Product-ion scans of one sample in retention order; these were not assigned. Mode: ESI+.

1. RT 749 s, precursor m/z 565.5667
281.2976:11
282.2792:71
283.2833:18
299.3073:17
300.3097:4
309.3219:14
310.3105:100
311.3144:21
327.3388:21
565.5657:87

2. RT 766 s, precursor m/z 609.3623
133.0842:4
133.1043:4
162.9776:3
201.0173:3
212.2706:3
292.1654:3
307.1213:4
359.1614:5
371.1049:4
537.2610:3
605.2975:3
606.4547:3
607.3632:4
609.3564:100

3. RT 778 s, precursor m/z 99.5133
78.9984:11
79.9993:5
88.0050:67
89.0028:14
93.0011:7
97.0105:100
98.0092:32

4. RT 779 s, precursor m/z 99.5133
78.9987:10
80.9355:6
86.9438:5
88.0060:98
89.0041:35
97.0101:100
97.0765:4
98.0071:52

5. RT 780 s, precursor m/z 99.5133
79.0010:31
83.9968:7
84.9983:5
88.0056:100
89.0058:18
97.0101:81
98.0090:32

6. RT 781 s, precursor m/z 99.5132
78.9996:80
79.9988:10
83.0838:9
84.9940:14
88.0052:91
89.0022:20
93.0016:12
97.0101:100
97.9532:11
98.0096:43

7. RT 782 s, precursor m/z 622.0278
95.0869:11
206.9713:7
212.9111:5
227.9207:6
264.2727:9
289.9402:7
339.2809:5
477.9934:5
540.0046:12
541.0219:5
604.5884:7
619.4060:9
620.4167:5
622.0274:100

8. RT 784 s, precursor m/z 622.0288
184.0742:6
224.9233:5
243.9432:5
246.9258:8
267.9429:6
274.9394:5
309.9543:5
311.9496:10
455.9800:10
540.0115:8
601.5063:8
602.5200:7
620.4045:7
622.0258:100

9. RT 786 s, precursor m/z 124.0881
77.0401:3
80.0505:2
83.0635:5
83.9390:5
84.9463:3
98.9581:2
98.9746:2
107.0666:3
112.9542:2
115.9646:17
116.9717:13
119.9609:3
122.0958:3
124.0877:100

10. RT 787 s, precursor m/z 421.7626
86.0976:52
125.0027:19
155.0177:10
163.0161:33
170.9945:16
184.0727:78
185.0108:12
189.0051:19
239.0594:12
335.1585:18
337.1664:100
338.1709:16
339.1652:39
421.7617:14

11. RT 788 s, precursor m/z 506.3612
142.0146:12
181.0291:14
238.0949:10
264.0547:12
294.9866:11
309.1949:14
374.9218:12
409.0372:12
447.2840:25
481.2476:15
487.2566:12
502.3274:16
504.3369:24
506.3600:100

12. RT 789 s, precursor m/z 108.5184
80.9420:15
85.0083:20
87.0070:34
88.0068:55
90.0918:23
97.0116:100
98.0176:57
106.0187:35

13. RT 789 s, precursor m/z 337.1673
97.1031:60
109.0301:38
111.0853:61
114.0919:38
125.0180:45
167.9715:39
169.0149:53
169.0434:41
230.8724:54
234.8874:41
290.8633:36
321.3109:35
335.2188:41
337.1691:100

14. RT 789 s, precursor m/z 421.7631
86.0968:40
124.9997:29
143.0005:11
163.0163:31
169.0168:13
184.0728:52
189.0093:12
190.9996:11
199.0023:11
203.0202:11
225.0413:14
337.1681:100
338.1653:23
339.1656:29

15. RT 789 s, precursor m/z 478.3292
85.0666:19
109.1010:31
111.1161:19
118.9439:20
123.0808:30
161.1337:21
173.9219:34
319.1447:21
333.6547:25
335.1409:19
354.9807:23
365.2221:20
411.9360:23
478.3288:100

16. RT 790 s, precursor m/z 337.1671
97.0643:21
97.1049:18
150.9799:14
155.0041:14
165.0527:14
169.0303:20
174.9819:18
189.0063:20
198.9985:18
209.0866:19
290.8734:15
308.9075:20
335.1540:31
337.1667:100

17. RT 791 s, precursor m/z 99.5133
78.9993:18
79.9980:6
83.9970:7
88.0055:73
89.0033:9
97.0110:100
98.0079:48

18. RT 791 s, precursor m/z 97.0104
78.9999:7
88.0055:26
93.0016:7
97.0103:100

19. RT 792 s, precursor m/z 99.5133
79.0004:26
79.9992:7
83.9994:4
88.0051:97
89.0031:29
97.0098:100
98.0073:56

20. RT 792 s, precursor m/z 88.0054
79.9957:13
88.0051:100

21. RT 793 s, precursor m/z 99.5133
79.0005:18
83.9993:5
88.0049:74
89.0029:34
97.0104:100
98.0074:36

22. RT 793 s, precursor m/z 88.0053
74.9972:81
84.0043:60
85.0078:100
88.0034:48

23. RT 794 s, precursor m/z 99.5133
79.0000:13
79.9994:5
88.0053:63
89.0042:13
97.0102:100
98.0081:45

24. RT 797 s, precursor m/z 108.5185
77.9982:13
78.9989:12
80.9396:5
85.0074:19
87.0047:6
89.0079:15
91.0016:8
96.0126:9
97.0110:52
98.0149:100
98.9495:7
99.0151:7
103.0207:7
106.0152:25

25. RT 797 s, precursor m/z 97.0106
78.9999:14
85.0077:4
88.0053:36
89.0033:5
93.0019:4
97.0110:100

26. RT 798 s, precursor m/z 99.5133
79.0005:18
79.9986:6
83.9979:5
88.0054:73
89.0028:31
93.0028:5
97.0107:100
98.0083:52

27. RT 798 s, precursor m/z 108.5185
76.0017:12
79.0009:16
85.0070:16
87.0071:43
88.0055:66
89.0122:22
94.0141:14
95.0128:11
96.0128:32
97.0103:68
98.0150:100
101.9568:15
106.0160:35
107.0172:12

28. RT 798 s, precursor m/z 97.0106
78.9997:3
84.9448:3
85.0052:4
88.0052:42
88.1235:3
92.9990:8
97.0106:100

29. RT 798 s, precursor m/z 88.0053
80.9396:24
85.0107:65
86.0067:31
88.0053:100

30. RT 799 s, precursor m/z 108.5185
79.0007:7
85.0076:11
86.0052:5
87.0049:41
88.0053:24
89.0059:9
91.0014:6
94.0105:6
96.0123:47
97.0134:10
98.0149:100
101.9944:7
106.0151:11
106.9974:9

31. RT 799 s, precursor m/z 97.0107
79.0011:7
86.0099:7
88.0054:28
88.1246:2
92.9499:3
93.0000:4
94.0118:4
97.0107:100

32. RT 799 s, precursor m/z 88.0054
84.0030:86
85.0066:100
85.9326:40
86.0084:95
88.0049:52

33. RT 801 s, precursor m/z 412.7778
86.0973:8
163.0163:8
319.1955:26
320.2050:8
321.2049:6
323.2241:5
337.2048:100
338.2069:14
339.2174:6
341.2344:6
355.2124:10
356.2271:6
357.2303:5
412.7745:14

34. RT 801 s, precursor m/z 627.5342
105.0723:10
121.1051:17
131.0874:11
184.0703:10
267.0995:10
325.1234:12
333.0151:12
341.3042:22
409.0197:10
431.6747:12
457.0171:11
459.0143:11
592.2347:11
627.5344:100

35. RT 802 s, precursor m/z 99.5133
78.0003:11
78.9994:15
87.0058:53
88.0047:84
89.0040:29
89.0400:5
90.0027:4
96.0096:14
97.0105:100
98.0085:57

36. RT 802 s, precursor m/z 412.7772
86.0978:12
125.0000:15
162.9457:5
163.0171:17
319.1941:36
320.2016:10
337.2050:100
338.2097:31
339.2197:7
341.2358:12
343.2007:9
355.2147:13
359.2454:5
412.7789:16

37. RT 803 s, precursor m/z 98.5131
77.9989:14
79.0192:5
87.0050:100
88.0052:69
89.0013:5
96.0098:81
97.0102:69

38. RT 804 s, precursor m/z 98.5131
78.0003:11
82.9975:8
86.0092:7
87.0049:100
88.0060:41
89.0029:7
96.0102:94
97.0111:56

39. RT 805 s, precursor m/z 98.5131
77.9997:12
86.0066:6
87.0054:100
88.0062:19
88.0253:4
96.0102:68
97.0106:24

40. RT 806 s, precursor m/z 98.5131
77.9998:21
87.0050:100
88.0052:16
96.0102:71
97.0105:15

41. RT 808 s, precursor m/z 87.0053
75.0103:47
77.0044:91
81.0106:32
81.9993:29
84.0187:59
87.0058:100

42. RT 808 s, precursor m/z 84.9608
79.5012:7
82.4777:6
82.5177:6
84.9596:100

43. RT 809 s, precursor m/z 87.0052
74.9756:17
75.0088:12
77.0041:32
77.9991:15
79.9440:14
85.0045:26
87.0055:100

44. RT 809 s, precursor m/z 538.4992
174.9018:18
227.9237:27
232.9284:25
282.8816:18
321.9297:19
368.8308:21
405.3573:18
444.4705:18
454.9496:20
493.1175:25
498.4943:100
498.9949:18
507.5013:45
507.9935:38

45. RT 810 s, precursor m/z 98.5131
78.0002:13
87.0053:100
88.0066:7
88.0246:4
95.0135:6
96.0105:57
97.0108:18

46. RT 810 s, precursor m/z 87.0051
77.0023:15
77.9994:27
81.0005:18
82.0017:16
87.0056:100

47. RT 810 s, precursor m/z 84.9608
79.9991:8
84.9603:100

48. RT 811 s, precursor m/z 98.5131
77.9999:18
82.9979:6
87.0052:100
96.0102:84
97.0101:10

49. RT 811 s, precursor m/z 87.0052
77.0028:21
78.0017:14
81.9998:14
84.0010:9
84.0151:24
84.9208:11
85.0081:27
85.1172:5
87.0045:100

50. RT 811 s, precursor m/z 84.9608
84.0202:2
84.5039:4
84.9604:100

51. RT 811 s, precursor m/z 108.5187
77.9999:23
82.9975:6
86.0075:15
87.0050:100
95.0132:6
96.0104:43
99.9482:4
105.0154:6

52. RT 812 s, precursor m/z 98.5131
77.9997:17
86.0077:5
87.0054:100
88.0051:6
96.0106:67
97.0111:8

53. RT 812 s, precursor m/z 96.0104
77.9997:30
81.0347:12
87.0062:77
96.0109:100

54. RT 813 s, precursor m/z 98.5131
78.0004:15
82.9970:5
87.0054:100
88.0066:8
95.0119:4
96.0104:82
97.0105:7

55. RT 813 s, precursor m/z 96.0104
78.0004:19
79.9420:9
81.0332:21
82.9808:9
82.9974:9
86.0068:21
87.0053:100
90.9418:6
92.9995:10
96.0099:26

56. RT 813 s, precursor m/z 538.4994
84.9624:10
144.9903:12
244.8753:12
282.8793:11
312.9647:11
336.8208:11
448.1994:11
463.7492:12
466.7719:12
489.6757:12
498.4987:43
507.4919:100
510.5025:11
530.4598:15

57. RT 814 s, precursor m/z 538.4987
174.9012:16
297.9042:15
326.8613:15
340.7562:20
365.1462:17
413.9304:19
475.1033:20
486.0774:15
497.2372:23
498.4934:93
498.9861:19
507.4969:100
507.9977:31
516.9886:16

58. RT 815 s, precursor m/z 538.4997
176.0005:9
214.9171:9
274.8040:9
294.7940:10
339.9482:9
425.8178:10
451.4926:16
452.2841:10
498.4940:63
498.7011:10
498.9901:16
507.4975:100
509.9914:11
516.5059:16

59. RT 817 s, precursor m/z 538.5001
289.7815:14
354.8138:14
400.7016:18
451.4951:26
480.4922:18
496.8998:13
498.4892:100
498.6641:13
498.9945:17
507.4973:89
516.5347:18
518.5865:15
519.0084:16
527.6728:18

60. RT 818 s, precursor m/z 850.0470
175.9903:6
212.9124:5
236.9606:5
245.9365:9
299.9219:5
319.9333:8
409.9475:6
543.9533:6
653.6851:6
655.9742:6
675.9978:6
807.9999:100
808.9992:33
850.0488:17

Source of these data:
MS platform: maXis 4G
Study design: Plasma from portal vein and peripheral blood of germ-free and specific-pathogen-free mice was profiled to see how the gut microbiota shapes circulating metabolites such as bile acids. Each sample was run undiluted and at 10x dilution.
Run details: run type: blank
Project: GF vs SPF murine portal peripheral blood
